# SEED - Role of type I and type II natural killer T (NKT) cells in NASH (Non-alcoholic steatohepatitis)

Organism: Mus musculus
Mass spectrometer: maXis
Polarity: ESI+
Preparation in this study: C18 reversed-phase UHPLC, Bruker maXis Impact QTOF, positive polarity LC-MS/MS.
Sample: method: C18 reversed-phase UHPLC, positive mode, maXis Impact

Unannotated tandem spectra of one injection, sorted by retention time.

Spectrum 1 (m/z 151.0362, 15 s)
<peaks>
105.0037:100.0
86.9928:96.2
128.0199:47.0
123.0142:44.0
146.0303:31.0
110.0096:22.7
82.0135:22.6
68.9828:20.1
100.0246:18.1
96.9886:13.9
118.0337:12.8
87.9952:12.6
88.9903:9.5
107.0023:8.7
</peaks>

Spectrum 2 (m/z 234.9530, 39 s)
<peaks>
234.9521:100.0
216.9419:16.3
198.9292:8.8
98.9752:8.5
136.0635:8.3
146.0611:5.9
186.9390:5.5
194.9586:5.5
168.9231:5.3
217.9394:5.2
133.0768:5.1
</peaks>

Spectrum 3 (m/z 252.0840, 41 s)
<peaks>
234.9512:100.0
136.0622:26.4
235.9546:18.7
216.9405:18.2
137.0471:11.1
120.0810:8.9
149.0696:8.7
198.9319:8.2
236.9511:7.4
203.9390:7.0
232.0854:5.3
252.0832:5.0
236.0686:4.8
118.0655:4.2
</peaks>

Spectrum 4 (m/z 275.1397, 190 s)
<peaks>
234.9528:100.0
252.9611:23.0
216.9450:13.3
235.9520:11.2
202.0610:8.9
70.0660:8.0
198.9286:6.6
146.0621:6.2
236.9449:6.1
238.0404:5.6
110.0724:5.2
214.1461:4.9
248.9463:4.9
136.0581:4.5
</peaks>

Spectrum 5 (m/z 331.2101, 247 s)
<peaks>
331.2097:100.0
329.1953:14.3
255.1127:4.9
95.0849:3.2
256.1171:3.0
93.0706:2.5
209.1375:2.5
121.0640:2.1
305.6730:2.1
</peaks>

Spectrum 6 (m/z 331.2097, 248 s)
<peaks>
331.2093:100.0
329.1979:26.7
241.0969:13.3
255.1140:4.8
130.0635:4.2
131.0850:3.8
</peaks>

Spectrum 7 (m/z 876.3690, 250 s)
<peaks>
159.0932:100.0
199.1085:71.5
171.1141:69.7
799.2252:57.7
203.0843:52.1
775.3321:44.2
775.8321:35.7
86.0974:33.9
751.4409:32.3
148.0610:31.3
219.0984:28.5
620.3428:22.6
638.3510:22.3
800.2268:21.5
</peaks>

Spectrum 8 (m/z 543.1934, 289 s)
<peaks>
445.2259:100.0
543.1984:90.9
541.3071:47.9
355.2672:43.4
525.1755:43.3
527.2007:38.1
463.2351:36.7
446.2280:36.3
427.2125:31.8
431.2352:28.9
526.1925:27.0
429.2221:23.9
443.1857:23.5
540.2921:22.7
</peaks>

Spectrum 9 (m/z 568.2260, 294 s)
<peaks>
527.1996:100.0
545.2105:45.3
447.2426:44.2
429.2331:41.3
411.2224:38.2
528.2032:27.5
465.2520:18.9
509.1888:18.2
546.2139:13.2
448.2477:12.5
430.2341:11.4
393.2106:10.8
412.2258:10.5
491.1783:9.7
</peaks>

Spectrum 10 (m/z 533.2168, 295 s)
<peaks>
142.9393:100.0
530.3490:28.8
417.2395:21.1
533.2177:20.3
435.2492:17.4
415.2444:13.8
531.3527:13.7
413.2687:10.6
483.2674:9.6
418.2430:7.5
355.2639:6.2
436.2520:4.6
465.2535:4.4
144.9371:4.2
</peaks>

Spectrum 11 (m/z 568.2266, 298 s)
<peaks>
527.1992:100.0
545.2095:51.8
411.2216:48.6
447.2422:44.8
429.2314:40.0
528.2020:28.3
509.1895:23.8
465.2532:18.0
430.2344:14.3
546.2120:13.3
412.2254:13.0
393.2095:11.8
448.2454:10.4
491.1780:9.6
</peaks>

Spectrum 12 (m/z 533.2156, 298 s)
<peaks>
142.9392:100.0
483.2639:46.6
533.2158:24.5
530.3482:22.4
417.2390:21.1
465.2523:16.5
435.2500:16.3
447.2412:13.0
413.2657:12.3
484.2675:11.1
531.3572:10.7
415.2437:8.6
355.2657:6.5
429.2304:6.5
</peaks>

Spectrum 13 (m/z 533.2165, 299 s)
<peaks>
142.9396:100.0
483.2652:50.1
533.2169:21.6
435.2485:19.8
531.3590:19.0
417.2393:18.8
465.2531:18.6
413.2685:13.5
447.2405:11.4
484.2672:10.9
530.3495:10.4
355.2654:10.1
362.2354:8.8
415.2389:8.2
</peaks>

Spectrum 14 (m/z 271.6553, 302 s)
<peaks>
269.0821:100.0
254.0582:36.7
226.0638:36.4
270.0853:33.7
253.0509:25.9
237.0553:23.5
213.0909:22.4
197.0611:18.8
118.0414:14.3
225.0558:11.8
198.0690:11.6
255.0629:10.3
215.1201:8.1
238.0585:7.9
</peaks>

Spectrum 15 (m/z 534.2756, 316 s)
<peaks>
465.2539:100.0
447.2433:57.9
483.2618:46.0
466.2566:31.6
511.2575:17.1
429.2320:14.4
448.2440:10.3
484.2693:9.6
493.2476:6.7
512.2651:6.3
531.3647:4.9
467.2534:4.6
411.2211:4.2
</peaks>

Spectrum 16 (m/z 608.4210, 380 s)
<peaks>
357.2809:100.0
449.2581:41.8
358.2822:30.0
447.2419:21.1
467.2704:19.6
431.2458:16.7
450.2633:14.9
468.2741:7.2
465.2521:7.1
261.1858:4.9
448.2476:4.8
432.2465:4.7
339.2678:4.7
429.2327:4.5
</peaks>

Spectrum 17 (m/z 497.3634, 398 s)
<peaks>
495.3104:100.0
497.3608:83.7
184.0729:5.6
203.1840:4.9
422.3498:4.9
</peaks>

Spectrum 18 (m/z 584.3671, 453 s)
<peaks>
561.3511:100.0
562.3538:46.9
579.3630:39.4
279.2363:20.0
559.2920:19.3
531.3073:18.5
580.3652:11.4
549.3205:8.2
513.2857:8.1
563.3590:7.7
560.3012:6.9
543.3406:6.5
532.3080:6.4
297.2452:4.5
</peaks>

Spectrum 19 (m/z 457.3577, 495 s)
<peaks>
457.3571:100.0
149.0990:5.2
162.0268:4.9
</peaks>

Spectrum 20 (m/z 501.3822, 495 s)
<peaks>
501.3817:100.0
499.3470:11.7
372.2243:6.1
484.3073:5.4
420.8303:5.3
</peaks>

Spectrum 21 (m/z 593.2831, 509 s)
<peaks>
593.2839:100.0
533.2609:13.5
535.2792:7.3
534.2652:5.6
591.4661:3.9
310.3162:3.1
505.2221:2.6
536.2780:1.9
461.2371:1.8
460.2412:1.5
507.2393:1.5
</peaks>

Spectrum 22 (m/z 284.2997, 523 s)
<peaks>
284.2996:100.0
102.0937:16.4
88.0785:8.8
116.1100:5.5
</peaks>

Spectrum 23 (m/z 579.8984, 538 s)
<peaks>
87.0459:100.0
559.3745:51.3
559.8713:29.7
240.9249:16.0
</peaks>

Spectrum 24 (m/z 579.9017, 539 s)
<peaks>
87.0455:100.0
559.3731:42.7
559.8708:30.2
400.8549:18.8
203.1340:15.9
240.9266:15.0
88.0493:14.5
158.9672:14.5
</peaks>

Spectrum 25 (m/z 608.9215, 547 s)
<peaks>
87.0458:100.0
203.1321:22.2
605.4058:14.0
588.4075:12.7
117.0919:11.9
261.1784:11.2
588.8931:11.1
417.2613:10.9
</peaks>

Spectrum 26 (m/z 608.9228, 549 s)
<peaks>
87.0467:100.0
588.3952:42.7
203.1329:34.7
588.9009:25.2
261.1759:13.9
607.3071:12.9
200.9597:10.4
</peaks>

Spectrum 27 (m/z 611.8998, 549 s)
<peaks>
611.9001:100.0
87.0452:37.0
588.3964:10.3
588.8994:6.2
203.1320:4.9
341.2036:4.4
200.9577:3.9
589.3950:3.5
417.2552:3.5
</peaks>

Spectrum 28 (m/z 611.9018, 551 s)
<peaks>
611.9032:100.0
87.0465:31.5
588.3997:14.3
591.3801:7.1
203.1336:5.2
588.9026:4.7
200.9579:4.5
533.3312:4.4
</peaks>

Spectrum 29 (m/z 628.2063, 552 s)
<peaks>
355.0762:100.0
223.0686:66.2
299.0679:51.9
285.0146:37.6
356.0762:32.8
225.0502:29.3
371.1096:29.1
359.0358:28.2
357.0760:19.3
429.0964:16.8
224.0712:14.5
300.0692:12.4
286.0191:10.6
167.0574:10.5
</peaks>

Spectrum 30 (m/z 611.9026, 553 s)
<peaks>
611.9009:100.0
87.0468:38.7
355.0802:21.3
223.0686:14.3
285.0200:11.5
475.2948:9.5
588.9019:9.2
356.0775:9.1
203.1296:8.7
357.0727:7.1
588.3981:7.1
270.9894:6.9
359.0427:6.3
</peaks>

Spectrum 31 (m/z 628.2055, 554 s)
<peaks>
355.0768:100.0
299.0675:63.9
223.0683:51.2
285.0154:48.8
356.0769:47.9
225.0478:32.4
359.0339:28.3
371.1107:25.8
357.0742:20.0
300.0691:14.4
167.0598:13.0
297.0869:12.5
360.0391:11.9
429.0956:11.8
</peaks>

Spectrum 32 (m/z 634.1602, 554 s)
<peaks>
634.1587:100.0
358.0744:26.4
356.0778:22.0
226.9564:18.9
357.0712:14.7
287.0149:12.6
158.9698:10.4
225.0632:10.1
223.0656:9.9
359.0743:9.7
300.0709:9.4
355.0763:9.4
299.0690:8.9
226.0535:8.4
</peaks>

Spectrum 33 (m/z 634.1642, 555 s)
<peaks>
634.1620:100.0
357.0763:25.0
226.9545:24.1
158.9675:17.5
356.0773:17.2
358.0734:16.1
223.0653:15.9
225.0625:14.5
300.0704:13.2
87.0460:13.0
373.1044:9.5
374.1068:9.3
301.0620:8.5
432.0951:7.9
</peaks>

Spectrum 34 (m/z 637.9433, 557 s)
<peaks>
87.0460:100.0
635.1609:45.8
226.9573:23.5
203.1330:20.7
117.0933:17.8
617.9194:15.6
617.4105:15.1
158.9672:14.7
636.1514:14.2
</peaks>

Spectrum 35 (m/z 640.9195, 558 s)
<peaks>
640.9229:100.0
87.0467:29.0
617.4234:9.1
203.1335:7.0
145.0914:5.4
341.2086:3.9
417.2564:3.6
399.2447:3.1
617.9109:3.0
618.4194:2.7
588.3881:2.6
</peaks>

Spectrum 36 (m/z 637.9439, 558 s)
<peaks>
87.0457:100.0
617.4186:34.5
617.9200:29.8
203.1287:19.3
636.1650:12.5
117.0934:12.1
200.1240:11.6
635.1581:11.5
233.1820:9.9
475.2989:9.1
145.0880:8.5
226.9576:8.5
158.9685:7.1
591.3841:7.1
</peaks>

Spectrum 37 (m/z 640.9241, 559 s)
<peaks>
640.9259:100.0
87.0457:29.8
617.4265:7.4
203.1327:6.0
145.0897:4.4
617.9086:3.4
475.2969:3.3
417.2542:3.1
200.1250:2.9
</peaks>

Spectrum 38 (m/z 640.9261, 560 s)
<peaks>
640.9257:100.0
87.0466:40.2
617.4172:9.5
617.9214:6.4
203.1326:4.7
533.3511:4.1
390.8556:4.0
261.1781:3.9
88.0480:3.7
475.2996:3.4
341.2006:3.4
417.2499:3.3
588.4039:2.8
</peaks>

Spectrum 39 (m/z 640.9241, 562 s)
<peaks>
640.9263:100.0
87.0460:33.5
617.4218:14.5
203.1312:5.6
617.9219:5.6
390.8612:4.7
591.3815:4.1
475.2990:3.6
</peaks>

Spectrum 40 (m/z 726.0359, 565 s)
<peaks>
117.0938:100.0
157.1091:30.4
186.1290:23.4
233.1774:22.9
320.8722:21.5
115.0776:21.2
</peaks>

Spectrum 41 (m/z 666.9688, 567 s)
<peaks>
87.0464:100.0
203.1334:23.4
646.4439:17.8
417.2569:10.9
88.0490:10.4
646.9504:10.4
175.1356:10.4
117.0927:10.2
647.9558:9.7
533.3315:8.7
647.4542:8.1
255.1657:7.7
200.1221:6.9
475.2937:6.9
</peaks>

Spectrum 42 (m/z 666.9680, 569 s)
<peaks>
87.0465:100.0
203.1328:24.2
646.9503:17.3
646.4381:15.2
88.0498:11.0
117.0948:11.0
81.0337:10.7
261.1778:9.4
649.4269:9.2
145.0912:8.0
175.1367:8.0
417.2544:7.7
200.1273:5.6
233.1846:5.3
</peaks>

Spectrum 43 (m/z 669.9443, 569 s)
<peaks>
669.9467:100.0
87.0458:26.7
203.1332:6.8
646.4399:5.5
646.9396:4.4
341.2000:2.9
200.1271:2.7
475.2997:2.7
359.2134:2.5
591.3943:2.5
157.1264:2.2
145.0884:2.2
417.2516:2.1
649.4249:2.0
</peaks>

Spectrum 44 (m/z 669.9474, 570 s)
<peaks>
669.9478:100.0
87.0469:32.3
646.4442:7.4
646.9461:5.9
203.1314:5.3
591.3810:3.6
475.2990:3.5
417.2558:3.4
81.0329:2.8
533.3375:2.6
359.2117:2.3
88.0491:2.3
515.3339:2.2
647.4495:2.1
</peaks>

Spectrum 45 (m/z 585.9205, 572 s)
<peaks>
582.8812:100.0
157.1270:89.9
583.3896:74.5
175.1374:47.7
565.8877:33.5
115.0775:33.1
400.8517:31.8
</peaks>

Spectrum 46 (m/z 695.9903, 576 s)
<peaks>
87.0467:100.0
203.1326:26.1
226.9573:17.0
675.4536:16.3
117.0949:13.4
175.1360:12.3
261.1751:11.4
233.1836:8.5
359.2151:8.0
145.0895:7.9
204.1397:7.5
675.9853:7.5
649.4238:7.4
341.2005:6.8
</peaks>

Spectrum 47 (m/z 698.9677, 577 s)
<peaks>
698.9677:100.0
87.0462:28.0
203.1339:7.4
200.1261:5.0
675.9696:4.7
261.1714:4.5
417.2506:4.4
675.4670:3.8
475.2973:3.6
99.0818:3.6
341.2029:3.5
676.4742:3.5
233.1863:3.5
447.3004:3.4
</peaks>

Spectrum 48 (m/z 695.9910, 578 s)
<peaks>
87.0460:100.0
203.1340:26.4
675.9624:16.4
675.4647:15.6
117.0928:12.6
175.1378:10.6
233.1829:10.5
200.1295:9.7
226.9571:8.1
145.0882:7.9
676.4753:7.2
99.0826:6.9
341.2027:6.3
359.2150:6.3
</peaks>

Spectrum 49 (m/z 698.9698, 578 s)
<peaks>
698.9695:100.0
87.0466:28.6
675.4636:7.9
203.1364:4.8
675.9648:4.3
226.9557:4.0
676.4717:3.6
417.2579:3.2
319.2234:3.2
649.4417:3.1
117.0957:3.1
261.1729:2.4
88.0501:2.4
158.9703:2.4
</peaks>

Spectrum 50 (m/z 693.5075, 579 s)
<peaks>
87.0462:100.0
117.0942:28.7
203.1330:28.3
691.4758:17.7
226.9602:11.1
175.1383:10.9
233.1821:10.5
145.0909:10.1
675.4628:9.2
341.2001:8.6
200.1256:7.9
261.1753:7.7
690.4617:7.7
319.2206:6.7
</peaks>

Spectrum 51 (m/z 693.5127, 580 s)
<peaks>
87.0465:100.0
203.1323:21.5
341.1994:11.3
145.0897:10.6
175.1360:10.4
691.4744:10.4
226.9591:10.0
117.0937:8.5
675.4688:8.0
99.0832:7.7
475.3036:7.3
115.0798:6.4
88.0486:6.3
233.1819:5.9
</peaks>

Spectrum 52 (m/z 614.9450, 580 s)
<peaks>
611.9036:100.0
157.1273:66.9
611.4044:65.4
612.4098:41.6
87.0465:28.4
594.4228:26.2
117.0959:25.8
594.9283:24.0
444.7784:19.2
</peaks>

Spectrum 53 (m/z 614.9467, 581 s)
<peaks>
157.1280:100.0
611.9039:95.6
99.0828:69.1
611.4092:61.4
594.9061:51.2
612.4083:50.1
87.0462:49.5
594.4250:41.7
117.0931:29.8
175.1361:27.8
371.2444:26.8
</peaks>

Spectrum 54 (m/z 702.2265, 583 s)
<peaks>
698.9699:100.0
699.4706:53.2
355.0798:53.0
698.4675:40.2
299.0687:34.2
223.0703:33.3
359.0370:29.5
699.9784:25.2
371.1102:20.5
285.0176:20.2
226.9553:20.0
356.0821:18.0
357.0753:11.9
372.1092:11.6
</peaks>

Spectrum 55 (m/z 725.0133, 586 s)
<peaks>
87.0469:100.0
203.1336:35.2
117.0951:18.8
704.4792:11.4
200.1293:10.9
145.0907:10.7
175.1384:10.1
261.1766:9.7
475.2970:8.4
88.0526:8.1
704.9855:7.1
417.2535:6.9
447.3058:6.9
621.4333:6.5
</peaks>

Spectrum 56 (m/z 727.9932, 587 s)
<peaks>
727.9921:100.0
87.0465:24.4
725.5059:17.5
725.8489:14.6
203.1331:11.9
726.1761:8.9
725.1696:8.7
724.8320:7.8
261.1757:4.7
704.4819:4.7
704.9912:4.2
417.2556:4.0
200.1248:3.3
229.1465:3.2
</peaks>

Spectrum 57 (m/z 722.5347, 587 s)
<peaks>
87.0459:100.0
203.1326:28.0
117.0948:22.5
175.1392:16.2
261.1774:15.2
200.1286:13.8
145.0908:13.0
475.2971:8.0
233.1826:7.0
496.3431:6.6
649.4201:6.3
359.2202:6.2
215.1519:6.1
319.2127:5.6
</peaks>

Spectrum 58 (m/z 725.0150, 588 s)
<peaks>
87.0468:100.0
203.1341:30.6
261.1766:15.6
117.0951:14.6
175.1379:13.3
200.1294:13.3
417.2545:9.3
704.4920:7.9
157.1282:7.4
145.0892:7.3
533.3437:7.1
233.1845:6.2
704.9890:6.1
99.0812:5.9
</peaks>

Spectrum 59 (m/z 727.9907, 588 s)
<peaks>
727.9921:100.0
87.0468:27.8
725.8501:12.2
725.5089:12.1
203.1322:9.8
726.1805:8.8
725.1667:8.7
724.8253:8.0
704.4857:5.4
707.4752:3.4
145.0921:3.3
457.2881:3.0
704.9863:2.6
705.4908:2.5
</peaks>

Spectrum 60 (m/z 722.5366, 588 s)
<peaks>
87.0468:100.0
203.1342:28.4
261.1802:13.5
175.1390:12.2
233.1820:12.1
117.0942:12.0
417.2567:11.3
341.2042:9.6
200.1256:9.1
475.3020:8.5
707.4705:8.0
145.0911:6.6
533.3427:6.5
409.2827:6.4
</peaks>

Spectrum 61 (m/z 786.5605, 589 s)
<peaks>
786.5618:100.0
117.0943:8.4
87.0477:8.0
505.3484:7.1
175.1385:7.0
447.3032:5.8
186.1311:5.2
233.1810:4.4
621.4355:4.3
563.3925:3.6
389.2644:3.0
115.0781:2.7
157.1259:2.7
</peaks>

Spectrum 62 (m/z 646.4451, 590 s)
<peaks>
646.4457:100.0
157.1265:22.1
623.4333:7.2
643.4472:5.2
398.8757:5.0
</peaks>

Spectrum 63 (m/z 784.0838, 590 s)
<peaks>
117.0926:100.0
175.1384:71.0
233.1807:68.2
389.2577:62.7
563.3832:62.7
505.3457:51.9
157.1079:36.3
447.3001:36.0
115.0792:35.7
186.1291:29.0
215.1508:27.1
157.1259:26.1
216.9278:24.5
371.2409:24.2
</peaks>

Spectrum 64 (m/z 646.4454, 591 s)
<peaks>
646.4438:100.0
157.1284:12.7
623.9463:7.2
623.4531:4.9
177.1259:4.1
624.4398:3.8
226.9611:3.6
81.0736:3.5
330.8997:3.5
487.3374:3.3
99.0842:3.0
353.2398:3.0
312.8885:2.9
240.9286:2.6
</peaks>

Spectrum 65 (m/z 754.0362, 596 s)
<peaks>
87.0464:100.0
203.1347:23.6
117.0954:16.1
733.5145:14.5
261.1757:11.8
475.2999:8.8
175.1385:6.7
81.0327:6.2
229.1493:6.0
359.2127:6.0
751.5052:5.7
233.1835:5.7
457.2878:5.6
145.0895:5.3
</peaks>

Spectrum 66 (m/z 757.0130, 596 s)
<peaks>
757.0142:100.0
87.0461:22.1
203.1352:11.9
200.1255:6.9
261.1743:5.0
734.0120:3.2
417.2537:3.0
733.5141:2.7
204.1375:2.7
229.1481:2.6
475.2939:2.4
145.0900:2.4
88.0513:2.3
117.0928:2.2
</peaks>

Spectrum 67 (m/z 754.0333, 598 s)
<peaks>
87.0465:100.0
203.1321:32.0
145.0897:16.9
261.1776:16.3
117.0942:16.2
200.1271:15.0
319.2198:11.9
233.1831:9.9
175.1367:9.4
417.2542:9.0
733.9996:8.5
229.1478:7.6
341.2007:7.6
733.4990:7.1
</peaks>

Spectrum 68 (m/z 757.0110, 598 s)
<peaks>
757.0131:100.0
87.0464:29.5
203.1337:8.5
733.5024:4.6
417.2558:4.3
261.1738:4.2
200.1272:3.5
145.0896:3.4
341.2002:3.1
734.5010:2.8
229.1485:2.3
319.2177:2.2
649.4201:2.2
255.1606:2.0
</peaks>

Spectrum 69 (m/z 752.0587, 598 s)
<peaks>
87.0463:100.0
203.1334:29.2
145.0909:15.1
117.0948:14.9
200.1274:11.0
175.1369:9.8
261.1750:8.9
99.0819:7.7
157.1273:6.3
233.1832:6.2
88.0496:5.9
319.2226:5.8
226.9570:5.6
475.3016:5.5
</peaks>

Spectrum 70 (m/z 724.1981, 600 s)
<peaks>
87.0461:100.0
203.1353:36.9
117.0941:36.2
467.3160:34.5
115.0788:33.1
621.4373:31.1
679.4801:30.4
447.3051:30.3
505.3538:25.7
438.7991:24.8
409.2776:21.9
496.3451:20.8
175.1343:19.5
233.1819:19.1
</peaks>

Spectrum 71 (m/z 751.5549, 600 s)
<peaks>
87.0462:100.0
203.1315:33.6
261.1760:19.9
117.0932:19.7
233.1787:10.5
88.0498:10.3
175.1385:9.6
145.0902:8.9
417.2528:8.2
359.2115:7.9
99.0809:7.2
725.8521:7.1
591.3860:7.0
475.2998:6.6
</peaks>

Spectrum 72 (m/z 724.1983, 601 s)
<peaks>
87.0460:100.0
117.0923:43.8
175.1387:40.5
621.4359:40.3
505.3480:38.5
447.3039:37.7
389.2586:33.3
467.3245:33.2
380.2531:31.0
563.3931:30.0
409.2729:29.5
233.1794:26.5
203.1334:26.0
679.4739:24.1
</peaks>

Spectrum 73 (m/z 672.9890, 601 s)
<peaks>
157.1269:100.0
669.9464:60.4
669.4510:59.9
670.4430:50.2
99.0830:24.3
215.1711:23.1
670.9448:20.4
352.8481:17.4
87.0456:16.6
175.1371:16.6
652.9643:15.3
429.2915:14.5
371.2524:13.7
81.0334:13.4
</peaks>

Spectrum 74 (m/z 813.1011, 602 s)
<peaks>
117.0935:100.0
175.1388:66.7
115.0799:56.4
505.3438:49.1
563.3878:48.9
233.1817:42.6
621.4255:39.7
186.1303:33.5
331.2166:29.6
447.3026:27.4
679.4761:26.0
795.5609:23.3
87.0477:21.9
389.2696:20.7
</peaks>

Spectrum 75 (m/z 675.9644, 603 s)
<peaks>
675.9667:100.0
157.1252:16.8
652.9665:8.3
87.0463:6.0
429.2915:5.5
215.1704:5.4
99.0821:3.6
653.4599:3.5
</peaks>

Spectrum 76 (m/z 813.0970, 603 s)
<peaks>
117.0934:100.0
505.3463:51.2
447.3021:48.0
233.1813:47.6
175.1379:43.1
157.1280:36.5
679.4695:36.5
563.3800:31.6
389.2598:29.7
737.5074:28.2
186.1320:28.0
621.4385:27.2
87.0460:25.9
203.1344:21.9
</peaks>

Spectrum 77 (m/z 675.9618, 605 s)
<peaks>
675.9685:100.0
157.1267:13.9
652.4691:8.6
652.9586:7.3
591.3979:6.4
184.8914:5.5
371.2444:4.5
353.2424:3.8
</peaks>

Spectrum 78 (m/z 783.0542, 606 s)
<peaks>
87.0465:100.0
203.1332:35.4
117.0940:18.7
175.1385:15.8
233.1781:11.7
341.1992:10.3
200.1276:10.0
145.0883:9.9
261.1790:9.8
779.5212:8.4
319.2172:8.3
725.8528:7.9
115.0789:7.8
88.0481:7.5
</peaks>

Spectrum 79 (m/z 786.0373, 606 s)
<peaks>
786.0331:100.0
87.0463:22.8
203.1330:11.1
261.1783:6.0
200.1273:4.2
145.0882:2.8
81.0336:2.5
229.1505:2.4
783.5465:2.4
88.0515:2.2
117.0939:2.2
765.5110:2.0
762.5328:1.7
763.5355:1.5
</peaks>

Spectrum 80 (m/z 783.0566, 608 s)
<peaks>
87.0461:100.0
203.1335:31.8
261.1759:12.5
117.0932:9.1
763.0300:8.2
229.1493:7.9
319.2191:6.9
762.5284:6.9
200.1280:6.7
649.4298:6.5
88.0494:6.3
99.0829:5.8
417.2547:5.8
533.3433:5.8
</peaks>

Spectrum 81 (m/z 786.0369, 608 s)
<peaks>
786.0337:100.0
87.0464:26.8
203.1335:10.4
200.1274:6.3
145.0898:4.6
319.2173:3.1
81.0328:2.9
261.1765:2.7
417.2547:2.4
783.0620:2.3
258.1697:2.3
763.0308:2.2
341.2005:2.1
762.5190:1.8
</peaks>

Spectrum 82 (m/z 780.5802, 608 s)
<peaks>
87.0463:100.0
203.1336:36.4
117.0943:15.8
175.1381:10.9
145.0899:9.8
261.1737:9.5
200.1270:7.8
417.2574:6.8
359.2118:6.4
229.1469:6.1
762.5330:6.0
341.2028:5.9
475.2998:5.4
319.2190:5.4
</peaks>

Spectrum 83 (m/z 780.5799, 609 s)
<peaks>
87.0464:100.0
203.1331:47.5
145.0892:18.6
261.1762:17.5
117.0934:14.6
200.1261:11.4
175.1395:10.7
417.2584:10.7
229.1454:9.2
475.3021:8.1
233.1821:6.8
226.9557:6.7
359.2086:6.4
765.5209:6.1
</peaks>

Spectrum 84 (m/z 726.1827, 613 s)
<peaks>
726.1827:100.0
496.3399:24.7
87.0464:22.9
467.3181:21.9
438.2965:19.1
447.3038:18.4
389.2617:16.0
409.2756:13.8
117.0947:13.4
525.3627:13.3
99.0827:12.6
157.1069:12.6
621.4304:12.2
409.7818:11.9
</peaks>

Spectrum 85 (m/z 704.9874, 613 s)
<peaks>
704.9861:100.0
226.9573:23.2
157.1262:19.9
158.9707:9.0
681.4749:7.0
681.9887:6.5
115.0769:6.4
215.1718:5.6
99.0829:5.1
371.2499:4.2
206.1487:3.7
429.2889:3.3
353.2316:2.9
</peaks>

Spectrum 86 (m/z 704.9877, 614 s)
<peaks>
704.9895:100.0
226.9548:17.3
157.1272:17.3
158.9685:7.5
99.0837:4.9
681.9821:4.9
681.4883:4.8
177.1231:3.1
206.1460:2.6
</peaks>

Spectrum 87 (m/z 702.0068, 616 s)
<peaks>
698.9658:100.0
226.9571:77.8
157.1258:74.1
698.4680:70.3
699.4697:45.6
158.9683:23.3
99.0836:20.7
699.9864:16.2
117.0949:14.6
681.4772:14.2
233.1777:13.5
177.1222:12.2
158.1296:12.0
175.1382:10.7
</peaks>

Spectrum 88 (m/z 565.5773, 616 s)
<peaks>
282.2866:100.0
310.3173:91.9
226.9563:27.3
299.3135:26.8
327.3441:26.0
158.9672:23.4
283.2881:18.7
311.3210:17.6
281.3035:17.2
309.3347:13.8
565.5732:11.2
90.9786:10.2
328.3474:10.1
563.3938:8.7
</peaks>

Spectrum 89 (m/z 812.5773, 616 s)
<peaks>
87.0458:100.0
203.1324:46.6
261.1771:21.7
117.0943:18.6
200.1264:18.6
175.1382:11.5
417.2557:11.4
319.2195:11.2
812.5781:10.1
791.5523:8.3
258.1730:8.2
475.2903:7.0
145.0896:6.5
591.3835:6.4
</peaks>

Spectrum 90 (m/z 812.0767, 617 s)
<peaks>
87.0461:100.0
203.1337:34.8
200.1284:16.0
261.1731:11.7
175.1354:9.2
117.0928:8.7
145.0867:8.6
812.0758:8.0
417.2580:7.8
475.2928:7.1
229.1499:6.8
233.1797:6.4
319.2205:6.1
341.2032:5.6
</peaks>

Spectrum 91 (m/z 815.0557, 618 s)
<peaks>
815.0557:100.0
87.0462:25.4
203.1333:7.5
261.1761:4.8
812.5746:3.9
200.1275:3.6
145.0892:3.5
791.5471:3.3
417.2541:3.2
649.4263:2.6
319.2173:2.2
229.1502:2.2
813.0797:2.0
812.0743:1.9
</peaks>
